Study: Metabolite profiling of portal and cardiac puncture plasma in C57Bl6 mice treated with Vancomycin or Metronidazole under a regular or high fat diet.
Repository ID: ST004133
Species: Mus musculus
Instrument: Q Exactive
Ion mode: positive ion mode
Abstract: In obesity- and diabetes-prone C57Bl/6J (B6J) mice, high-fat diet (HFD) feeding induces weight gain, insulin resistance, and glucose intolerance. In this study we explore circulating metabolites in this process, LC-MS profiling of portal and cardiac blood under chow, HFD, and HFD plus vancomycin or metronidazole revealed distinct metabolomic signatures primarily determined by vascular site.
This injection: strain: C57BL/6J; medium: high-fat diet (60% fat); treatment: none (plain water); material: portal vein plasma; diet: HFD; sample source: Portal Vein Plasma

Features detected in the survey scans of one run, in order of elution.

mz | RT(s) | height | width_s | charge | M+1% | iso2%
191.127 | 139 | 2.3e5 | 2 | - | - | -
154.085 | 139 | 2.2e5 | 3 | - | - | -
178.085 | 139 | 1.8e5 | 4 | - | - | -
328.318 | 139 | 1.7e5 | 2 | - | - | -
161.132 | 139 | 1.7e5 | 2 | - | - | -
226.179 | 139 | 2.9e6 | 2 | 1 | 14 | 8
153.090 | 139 | 1.4e6 | 2 | 1 | 10 | -
363.217 | 139 | 1.3e6 | 11 | 1 | 21 | 6
559.170 | 139 | 8.3e5 | 2 | 1 | 32 | -
166.085 | 139 | 8.0e5 | 2 | 1 | 9 | -
246.058 | 139 | 7.5e5 | 2 | 1 | 9 | -
334.145 | 139 | 6.6e5 | 6 | 1 | 14 | -
105.090 | 139 | 6.1e5 | 3 | - | - | -
87.080 | 139 | 6.0e5 | 3 | - | - | -
377.168 | 139 | 5.6e5 | 3 | 1 | 26 | -
197.153 | 139 | 4.5e5 | 2 | - | - | -
259.236 | 139 | 3.7e5 | 2 | - | - | -
358.109 | 139 | 3.3e5 | 2 | - | - | -
300.287 | 139 | 3.0e5 | 2 | - | - | -
326.303 | 139 | 2.4e5 | 2 | - | - | -
345.142 | 139 | 2.2e5 | 2 | - | - | -
174.054 | 139 | 2.0e5 | 2 | - | - | -
184.096 | 139 | 1.7e5 | 4 | - | - | -
363.152 | 139 | 1.7e5 | 2 | - | - | -
116.106 | 139 | 1.7e5 | 4 | - | - | -
224.184 | 140 | 6.0e5 | 2 | - | - | -
346.146 | 140 | 5.5e5 | 2 | - | - | -
263.147 | 140 | 4.5e5 | 4 | - | - | -
217.161 | 140 | 4.3e5 | 3 | - | - | -
200.163 | 140 | 4.2e5 | 2 | - | - | -
131.106 | 140 | 3.8e5 | 3 | - | - | -
452.392 | 140 | 3.5e5 | 3 | 1 | 29 | -
289.246 | 140 | 2.3e5 | 2 | - | - | -
73.064 | 140 | 2.1e5 | 3 | - | - | -
466.407 | 140 | 2.0e5 | 2 | - | - | -
218.153 | 140 | 1.9e5 | 2 | - | - | -
615.428 | 140 | 2.6e6 | 4 | 1 | 33 | 8
438.376 | 140 | 5.2e5 | 3 | - | - | -
279.091 | 140 | 3.9e5 | 2 | 1 | 22 | -
253.053 | 140 | 3.7e5 | 3 | - | - | -
224.090 | 140 | 2.2e5 | 4 | - | - | -
230.174 | 140 | 5.6e5 | 3 | - | - | -
370.059 | 140 | 2.3e5 | 2 | - | - | -
319.126 | 140 | 2.2e5 | 6 | - | - | -
212.163 | 140 | 4.6e5 | 3 | 1 | 18 | -
159.101 | 140 | 4.2e5 | 4 | - | - | -
232.068 | 140 | 3.9e5 | 4 | - | - | -
308.204 | 141 | 2.5e5 | 5 | - | - | -
186.148 | 141 | 3.5e5 | 5 | - | - | -
210.111 | 141 | 2.7e5 | 5 | - | - | -
157.043 | 141 | 2.2e5 | 4 | - | - | -
233.075 | 141 | 2.2e5 | 4 | - | - | -
274.076 | 141 | 1.8e6 | 6 | - | - | -
139.075 | 141 | 8.6e5 | 3 | 1 | 9 | -
424.360 | 141 | 5.6e5 | 4 | 1 | 27 | -
342.064 | 141 | 4.9e5 | 4 | 1 | 13 | -
244.225 | 141 | 3.8e5 | 2 | - | - | -
276.128 | 141 | 1.9e5 | 3 | - | - | -
144.981 | 142 | 2.7e5 | 1 | - | - | -
128.045 | 142 | 2.5e5 | 7 | - | - | -
191.106 | 142 | 6.6e5 | 3 | 1 | 15 | -
217.055 | 142 | 5.2e5 | 9 | - | - | -
203.076 | 142 | 4.1e5 | 7 | - | - | -
216.158 | 142 | 8.4e5 | 7 | - | - | -
242.210 | 142 | 5.5e5 | 6 | - | - | -
198.148 | 142 | 4.0e5 | 4 | 1 | 13 | -
149.026 | 143 | 2.7e5 | 7 | - | - | -
212.091 | 143 | 2.7e5 | 16 | - | - | -
302.230 | 143 | 5.5e5 | 6 | 1 | 20 | -
305.157 | 143 | 1.9e5 | 9 | 1 | 19 | -
173.070 | 143 | 6.7e5 | 4 | 1 | 11 | -
361.137 | 143 | 1.8e6 | 7 | 1 | 20 | 2
174.050 | 143 | 5.1e5 | 8 | 1 | 6 | -
370.352 | 143 | 2.1e5 | 36 | - | - | -
357.276 | 145 | 2.3e5 | 5 | - | - | -
171.148 | 145 | 1.1e6 | 7 | 1 | 10 | -
172.132 | 146 | 9.6e5 | 6 | 1 | 10 | -
184.132 | 146 | 5.0e5 | 8 | - | - | -
288.215 | 146 | 1.1e6 | 5 | 1 | 17 | -
219.021 | 146 | 6.8e5 | 4 | 1 | 11 | -
202.143 | 146 | 6.0e5 | 9 | 1 | 18 | -
137.070 | 146 | 4.8e5 | 6 | 1 | 9 | -
190.085 | 146 | 4.4e5 | 6 | - | - | -
144.981 | 146 | 2.3e5 | 1 | - | - | -
391.281 | 147 | 6.5e5 | 9 | - | - | -
269.184 | 148 | 3.5e5 | 21 | - | - | -
286.210 | 148 | 2.5e5 | 21 | - | - | -
426.318 | 148 | 9.0e5 | 8 | 1 | 25 | 4
683.127 | 148 | 2.1e5 | 7 | - | - | -
374.274 | 148 | 1.8e5 | 7 | - | - | -
373.271 | 149 | 6.7e5 | 9 | - | - | -
86.096 | 149 | 4.0e5 | 23 | - | - | -
682.121 | 149 | 2.6e5 | 8 | - | - | -
355.260 | 149 | 2.0e5 | 9 | - | - | -
392.285 | 149 | 1.8e5 | 9 | - | - | -
133.104 | 149 | 1.7e5 | 16 | - | - | -
332.252 | 149 | 5.5e5 | 18 | - | - | -
244.116 | 149 | 2.6e5 | 13 | - | - | -
256.189 | 149 | 2.1e5 | 9 | - | - | -
274.199 | 150 | 9.0e5 | 8 | 1 | 16 | -
258.095 | 150 | 3.8e5 | 15 | 1 | 14 | -
132.101 | 150 | 2.4e6 | 16 | - | - | -
216.194 | 150 | 1.1e6 | 7 | 1 | 15 | -
128.106 | 150 | 2.5e5 | 24 | - | - | -
260.111 | 150 | 1.8e5 | 20 | - | - | -
272.184 | 151 | 2.3e5 | 12 | 1 | 16 | -
170.117 | 151 | 7.4e5 | 11 | - | - | -
188.127 | 152 | 3.5e5 | 11 | - | - | -
258.058 | 152 | 2.2e6 | 7 | 1 | 12 | 5
200.091 | 152 | 2.2e5 | 23 | - | - | -
156.101 | 152 | 1.0e6 | 17 | - | - | -
251.184 | 152 | 4.2e5 | 13 | - | - | -
242.173 | 154 | 3.4e5 | 11 | - | - | -
461.855 | 154 | 1.8e5 | 12 | - | - | -
463.853 | 154 | 1.7e5 | 13 | - | - | -
171.075 | 155 | 2.6e5 | 16 | - | - | -
135.002 | 155 | 2.3e5 | 2 | - | - | -
144.981 | 156 | 3.4e5 | 2 | - | - | -
146.980 | 156 | 2.6e5 | 1 | - | - | -
177.090 | 156 | 1.2e6 | 8 | - | - | -
247.053 | 156 | 4.6e5 | 9 | 1 | 12 | -
260.184 | 157 | 2.2e5 | 13 | - | - | -
151.005 | 157 | 5.8e5 | 20 | - | - | -
223.025 | 157 | 4.6e5 | 20 | - | - | -
250.986 | 157 | 2.7e5 | 56 | - | - | -
299.147 | 157 | 1.8e5 | 16 | - | - | -
172.071 | 157 | 3.1e5 | 11 | - | - | -
349.235 | 157 | 1.8e5 | 11 | - | - | -
135.080 | 158 | 1.8e5 | 21 | - | - | -
193.143 | 160 | 7.2e5 | 14 | - | - | -
338.048 | 160 | 4.9e5 | 54 | - | - | -
228.158 | 161 | 2.5e5 | 14 | - | - | -
784.659 | 162 | 2.2e5 | 12 | 1 | 51 | 18
135.101 | 163 | 3.4e5 | 149 | - | - | -
342.042 | 163 | 1.8e5 | 52 | - | - | -
219.075 | 164 | 2.4e5 | 15 | - | - | -
194.080 | 165 | 1.2e6 | 12 | - | - | -
200.127 | 165 | 2.8e5 | 15 | 1 | 14 | -
161.080 | 167 | 3.8e5 | 16 | - | - | -
174.112 | 168 | 4.6e5 | 14 | - | - | -
189.061 | 168 | 1.8e5 | 51 | - | - | -
259.187 | 168 | 3.1e5 | 10 | - | - | -
144.981 | 168 | 2.3e5 | 1 | - | - | -
186.111 | 168 | 2.0e5 | 15 | - | - | -
205.096 | 169 | 1.9e5 | 14 | - | - | -
232.117 | 169 | 1.9e5 | 16 | - | - | -
74.060 | 169 | 4.5e5 | 11 | - | - | -
263.104 | 169 | 4.2e5 | 15 | - | - | -
243.096 | 169 | 4.0e5 | 20 | - | - | -
248.109 | 170 | 5.0e5 | 13 | - | - | -
233.091 | 170 | 3.1e5 | 12 | - | - | -
189.101 | 170 | 3.1e5 | 10 | - | - | -
292.163 | 170 | 2.6e5 | 13 | - | - | -
128.053 | 170 | 2.4e5 | 19 | - | - | -
174.050 | 170 | 5.7e5 | 17 | - | - | -
201.101 | 170 | 2.5e5 | 13 | - | - | -
229.096 | 170 | 2.0e5 | 14 | - | - | -
237.168 | 171 | 3.4e5 | 20 | - | - | -
203.080 | 171 | 1.9e5 | 15 | - | - | -
165.111 | 172 | 2.7e5 | 16 | - | - | -
700.566 | 173 | 2.8e5 | 17 | 1 | 51 | 14
217.055 | 173 | 6.6e5 | 18 | - | - | -
446.051 | 173 | 3.2e5 | 53 | - | - | -
267.096 | 175 | 1.7e5 | 16 | - | - | -
144.981 | 175 | 1.9e5 | 1 | - | - | -
137.070 | 177 | 7.2e5 | 9 | - | - | -
340.045 | 177 | 3.9e5 | 52 | - | - | -
355.260 | 177 | 3.4e5 | 18 | 1 | 27 | -
337.173 | 177 | 3.1e5 | 20 | - | - | -
181.052 | 177 | 2.9e5 | 18 | - | - | -
210.111 | 178 | 1.7e5 | 14 | - | - | -
221.120 | 178 | 5.9e5 | 17 | 1 | 11 | -
448.048 | 179 | 2.1e5 | 53 | - | - | -
373.271 | 179 | 6.2e5 | 19 | - | - | -
709.067 | 179 | 2.3e5 | 53 | - | - | -
336.051 | 179 | 2.6e5 | 53 | - | - | -
179.127 | 180 | 4.6e5 | 19 | - | - | -
444.054 | 180 | 2.9e5 | 52 | - | - | -
99.043 | 180 | 3.3e5 | 21 | - | - | -
114.037 | 180 | 3.3e5 | 20 | - | - | -
499.054 | 181 | 2.0e5 | 53 | - | - | -
497.057 | 181 | 1.8e5 | 51 | - | - | -
245.075 | 181 | 1.6e6 | 21 | - | - | -
74.096 | 181 | 7.9e5 | 3 | - | - | -
117.054 | 181 | 5.6e5 | 11 | - | - | -
713.061 | 181 | 5.1e5 | 52 | - | - | -
711.064 | 181 | 4.2e5 | 54 | - | - | -
81.033 | 181 | 3.5e5 | 19 | - | - | -
76.272 | 181 | 3.5e5 | 13 | - | - | -
76.271 | 181 | 2.5e5 | 9 | - | - | -
262.036 | 181 | 2.5e5 | 11 | - | - | -
285.045 | 181 | 2.0e5 | 52 | - | - | -
160.132 | 181 | 1.9e5 | 17 | - | - | -
715.058 | 182 | 4.3e5 | 52 | 1 | 9 | 54
91.021 | 183 | 2.0e5 | 11 | - | - | -
246.078 | 183 | 1.7e5 | 18 | - | - | -
74.096 | 184 | 7.8e5 | 3 | - | - | -
144.981 | 185 | 3.2e5 | 1 | - | - | -
146.979 | 185 | 1.8e5 | 2 | - | - | -
111.055 | 185 | 7.1e5 | 2 | - | - | -
97.039 | 186 | 4.9e5 | 14 | - | - | -
74.096 | 186 | 8.1e5 | 2 | - | - | -
76.272 | 186 | 4.1e5 | 8 | - | - | -
208.096 | 187 | 4.3e5 | 13 | - | - | -
111.055 | 188 | 1.0e6 | 5 | 1 | 7 | -
74.096 | 188 | 7.7e5 | 6 | - | - | -
347.121 | 189 | 1.6e6 | 19 | - | - | -
76.271 | 189 | 4.4e5 | 13 | - | - | -
270.187 | 189 | 2.0e5 | 18 | - | - | -
86.096 | 189 | 4.4e5 | 19 | - | - | -
144.981 | 189 | 2.2e5 | 1 | - | - | -
426.318 | 190 | 6.1e5 | 21 | 1 | 27 | -
128.045 | 190 | 2.2e5 | 16 | - | - | -
251.101 | 191 | 1.3e6 | 11 | 1 | 13 | -
348.124 | 191 | 3.3e5 | 18 | - | - | -
131.117 | 191 | 6.1e5 | 17 | 1 | 7 | -
668.453 | 191 | 3.4e5 | 23 | - | - | -
286.210 | 191 | 2.5e6 | 18 | 1 | 15 | -
269.184 | 191 | 1.3e6 | 18 | - | - | -
212.163 | 191 | 7.7e5 | 18 | - | - | -
203.076 | 191 | 2.4e5 | 16 | - | - | -
194.047 | 191 | 1.7e5 | 10 | - | - | -
224.090 | 193 | 4.8e5 | 9 | - | - | -
732.524 | 193 | 2.4e5 | 11 | - | - | -
76.272 | 194 | 5.7e5 | 12 | - | - | -
331.268 | 194 | 3.9e5 | 16 | 1 | 18 | -
76.384 | 194 | 2.1e5 | 21 | - | - | -
669.456 | 194 | 1.7e5 | 8 | - | - | -
708.445 | 194 | 4.2e5 | 10 | - | - | -
74.096 | 194 | 7.7e5 | 1 | - | - | -
689.472 | 194 | 2.4e5 | 25 | 1 | 15 | -
146.080 | 194 | 1.7e5 | 19 | - | - | -
291.168 | 195 | 1.8e6 | 17 | 1 | 18 | -
731.521 | 195 | 5.9e5 | 12 | - | - | -
223.153 | 195 | 7.8e5 | 20 | - | - | -
74.096 | 195 | 6.5e5 | 2 | - | - | -
144.981 | 196 | 4.3e5 | 1 | - | - | -
146.979 | 196 | 2.2e5 | 1 | - | - | -
124.086 | 197 | 1.5e6 | 2 | - | - | -
74.351 | 198 | 2.4e5 | 2 | - | - | -
687.166 | 199 | 3.5e5 | 15 | - | - | -
146.979 | 199 | 2.5e5 | 2 | - | - | -
74.351 | 200 | 3.5e5 | 3 | - | - | -
74.350 | 200 | 2.0e5 | 2 | - | - | -
633.170 | 200 | 1.1e6 | 11 | 1 | 26 | -
685.168 | 200 | 9.6e5 | 15 | - | - | -
614.176 | 200 | 9.2e5 | 9 | - | - | -
74.350 | 200 | 3.8e5 | 3 | - | - | -
668.181 | 201 | 2.3e5 | 10 | - | - | -
657.198 | 201 | 5.4e5 | 9 | 1 | 50 | -
632.166 | 201 | 2.5e6 | 12 | - | - | -
615.180 | 201 | 3.9e5 | 8 | - | - | -
619.158 | 201 | 3.3e5 | 9 | 1 | 44 | -
125.090 | 201 | 2.5e5 | 12 | - | - | -
652.149 | 201 | 1.8e6 | 11 | 1 | 37 | 28
665.164 | 201 | 4.4e5 | 7 | 1 | 39 | -
74.351 | 201 | 4.1e5 | 3 | - | - | -
649.168 | 201 | 2.5e5 | 7 | 1 | 38 | 9
678.170 | 201 | 1.9e5 | 8 | 1 | 39 | -
630.172 | 201 | 1.9e5 | 9 | - | - | -
684.137 | 202 | 5.9e5 | 9 | 1 | 37 | -
700.132 | 202 | 5.6e5 | 8 | 1 | 43 | 35
611.245 | 202 | 3.9e5 | 7 | 1 | 44 | 19
648.161 | 202 | 2.4e5 | 8 | - | - | -
673.176 | 202 | 3.4e5 | 11 | - | - | -
199.143 | 203 | 1.2e6 | 15 | 1 | 12 | -
667.179 | 203 | 7.0e5 | 12 | - | - | -
672.175 | 203 | 1.4e6 | 12 | - | - | -
682.120 | 203 | 1.7e5 | 19 | - | - | -
774.213 | 204 | 4.0e5 | 9 | - | - | -
654.126 | 204 | 3.5e5 | 11 | - | - | -
655.151 | 204 | 2.0e5 | 9 | - | - | -
668.143 | 204 | 1.7e6 | 13 | - | - | -
631.157 | 204 | 5.3e5 | 12 | - | - | -
686.135 | 204 | 2.0e5 | 7 | - | - | -
670.140 | 204 | 4.4e5 | 15 | 1 | 32 | 7
686.171 | 204 | 3.9e5 | 15 | - | - | -
114.091 | 205 | 3.1e5 | 113 | - | - | -
74.350 | 205 | 2.4e5 | 2 | - | - | -
775.217 | 205 | 2.0e5 | 8 | - | - | -
669.145 | 205 | 5.8e5 | 12 | - | - | -
651.138 | 207 | 2.8e5 | 15 | - | - | -
674.129 | 207 | 2.2e5 | 10 | - | - | -
698.208 | 207 | 2.1e5 | 13 | - | - | -
165.111 | 208 | 5.3e5 | 18 | - | - | -
667.135 | 208 | 1.9e6 | 13 | - | - | -
666.126 | 208 | 5.3e5 | 11 | - | - | -
697.205 | 208 | 4.7e5 | 15 | - | - | -
669.130 | 208 | 4.5e5 | 11 | - | - | -
699.203 | 208 | 1.7e5 | 9 | 1 | 39 | -
74.060 | 208 | 2.2e5 | 14 | - | - | -
702.103 | 209 | 2.4e5 | 6 | - | - | -
686.108 | 209 | 1.8e5 | 6 | - | - | -
703.134 | 209 | 5.8e5 | 7 | - | - | -
705.132 | 209 | 3.8e5 | 7 | 1 | 40 | 24
704.137 | 210 | 2.4e5 | 7 | - | - | -
650.132 | 211 | 4.7e5 | 6 | - | - | -
701.094 | 211 | 1.7e5 | 6 | - | - | -
208.063 | 211 | 4.8e5 | 11 | - | - | -
132.065 | 214 | 2.0e5 | 14 | - | - | -
114.054 | 215 | 2.3e5 | 15 | - | - | -
181.032 | 216 | 2.6e5 | 10 | - | - | -
211.188 | 216 | 8.5e5 | 15 | - | - | -
121.068 | 216 | 2.3e5 | 11 | - | - | -
214.084 | 216 | 1.7e5 | 7 | - | - | -
281.194 | 217 | 2.5e5 | 20 | - | - | -
79.021 | 217 | 3.7e5 | 69 | - | - | -
211.070 | 217 | 2.1e5 | 15 | - | - | -
116.045 | 217 | 1.7e6 | 14 | - | - | -
188.066 | 219 | 3.5e5 | 15 | - | - | -
124.058 | 219 | 1.3e6 | 2 | - | - | -
231.071 | 219 | 6.2e5 | 15 | - | - | -
131.056 | 219 | 1.9e5 | 10 | - | - | -
74.096 | 221 | 7.9e5 | 1 | - | - | -
744.153 | 222 | 2.8e5 | 6 | 1 | 49 | 46
130.049 | 222 | 6.5e5 | 4 | - | - | -
226.142 | 222 | 1.9e5 | 13 | - | - | -
115.050 | 223 | 4.9e5 | 17 | - | - | -
250.986 | 223 | 3.0e5 | 54 | - | - | -
124.052 | 223 | 2.9e5 | 11 | - | - | -
216.122 | 223 | 2.0e5 | 13 | - | - | -
223.987 | 223 | 3.6e5 | 57 | - | - | -
263.104 | 223 | 2.9e5 | 12 | - | - | -
247.091 | 223 | 8.3e5 | 17 | - | - | -
726.141 | 223 | 4.1e5 | 11 | 1 | 45 | 47
310.145 | 223 | 2.0e5 | 11 | - | - | -
209.117 | 223 | 2.0e5 | 8 | - | - | -
193.087 | 225 | 6.0e5 | 8 | 1 | 7 | -
314.085 | 225 | 9.9e5 | 9 | 1 | 8 | 4
147.076 | 225 | 5.9e5 | 12 | 1 | 7 | -
742.136 | 225 | 3.4e5 | 11 | 1 | 42 | -
210.113 | 225 | 8.1e5 | 8 | - | - | -
123.058 | 225 | 2.3e5 | 3 | - | - | -
199.107 | 225 | 2.0e5 | 12 | - | - | -
313.089 | 225 | 4.9e5 | 11 | - | - | -
144.981 | 226 | 2.6e5 | 1 | - | - | -
129.065 | 226 | 5.7e5 | 13 | - | - | -
130.049 | 227 | 7.6e5 | 10 | - | - | -
185.127 | 227 | 3.2e5 | 12 | - | - | -
175.086 | 228 | 9.0e5 | 2 | - | - | -
248.111 | 228 | 2.5e5 | 14 | 1 | 16 | -
162.075 | 229 | 2.0e5 | 14 | - | - | -
302.121 | 231 | 2.0e6 | 16 | 1 | 14 | -
132.065 | 232 | 2.1e5 | 10 | - | - | -
347.121 | 232 | 1.7e5 | 15 | - | - | -
86.096 | 233 | 2.2e5 | 2 | - | - | -
209.137 | 233 | 1.0e6 | 15 | - | - | -
194.065 | 233 | 3.1e5 | 16 | - | - | -
168.122 | 233 | 6.9e5 | 16 | - | - | -
132.044 | 233 | 1.9e5 | 10 | - | - | -
230.101 | 234 | 4.0e5 | 11 | 1 | 11 | -
133.085 | 234 | 2.8e5 | 18 | 1 | 9 | -
158.059 | 234 | 2.3e5 | 10 | - | - | -
162.054 | 235 | 3.6e5 | 11 | 1 | 10 | -
86.060 | 235 | 2.5e5 | 8 | - | - | -
212.091 | 237 | 1.7e5 | 13 | 1 | 13 | -
480.275 | 237 | 6.3e5 | 13 | - | - | -
499.289 | 237 | 2.4e5 | 11 | 1 | 13 | -
89.059 | 237 | 2.3e5 | 39 | - | - | -
498.285 | 239 | 6.7e5 | 14 | - | - | -
755.553 | 240 | 3.0e5 | 11 | 1 | 50 | -
481.278 | 240 | 1.9e5 | 11 | - | - | -
139.049 | 241 | 8.7e5 | 10 | - | - | -
267.178 | 242 | 6.4e5 | 13 | - | - | -
107.052 | 242 | 2.1e5 | 11 | - | - | -
121.039 | 243 | 3.8e5 | 10 | - | - | -
284.205 | 243 | 2.8e5 | 13 | - | - | -
250.092 | 244 | 3.8e5 | 12 | 1 | 18 | -
179.047 | 244 | 2.1e5 | 11 | - | - | -
202.106 | 245 | 2.0e5 | 11 | - | - | -
130.049 | 246 | 1.5e6 | 3 | - | - | -
194.047 | 246 | 1.9e6 | 8 | 1 | 7 | 5
130.049 | 246 | 1.7e6 | 2 | - | - | -
188.073 | 246 | 7.9e5 | 20 | 1 | 10 | -
178.052 | 246 | 5.7e5 | 6 | 1 | 8 | -
214.179 | 246 | 4.7e5 | 7 | - | - | -
171.101 | 246 | 1.7e5 | 11 | - | - | -
116.053 | 247 | 7.8e5 | 2 | - | - | -
669.175 | 247 | 7.2e5 | 9 | - | - | -
183.075 | 247 | 4.4e5 | 9 | - | - | -
88.039 | 247 | 2.0e5 | 9 | - | - | -
671.175 | 247 | 2.0e5 | 8 | - | - | -
189.061 | 247 | 4.4e5 | 11 | - | - | -
190.106 | 247 | 3.6e5 | 9 | - | - | -
74.096 | 247 | 1.3e6 | 25 | - | - | -
141.017 | 247 | 1.2e6 | 2 | - | - | -
616.171 | 247 | 8.0e5 | 10 | 1 | 42 | -
136.042 | 247 | 2.3e5 | 4 | - | - | -
119.015 | 247 | 1.7e5 | 7 | - | - | -
116.053 | 248 | 1.2e6 | 1 | 1 | 9 | -
147.075 | 248 | 3.9e5 | 7 | - | - | -
104.045 | 248 | 3.4e5 | 9 | - | - | -
135.064 | 248 | 3.3e5 | 6 | - | - | -
697.205 | 248 | 2.9e5 | 7 | - | - | -
147.050 | 248 | 2.4e5 | 12 | - | - | -
700.131 | 248 | 2.3e5 | 5 | - | - | -
225.158 | 248 | 2.1e5 | 7 | - | - | -
478.792 | 248 | 4.9e5 | 6 | - | - | -
664.156 | 248 | 4.7e5 | 5 | 1 | 37 | 11
484.785 | 248 | 4.4e5 | 7 | - | - | -
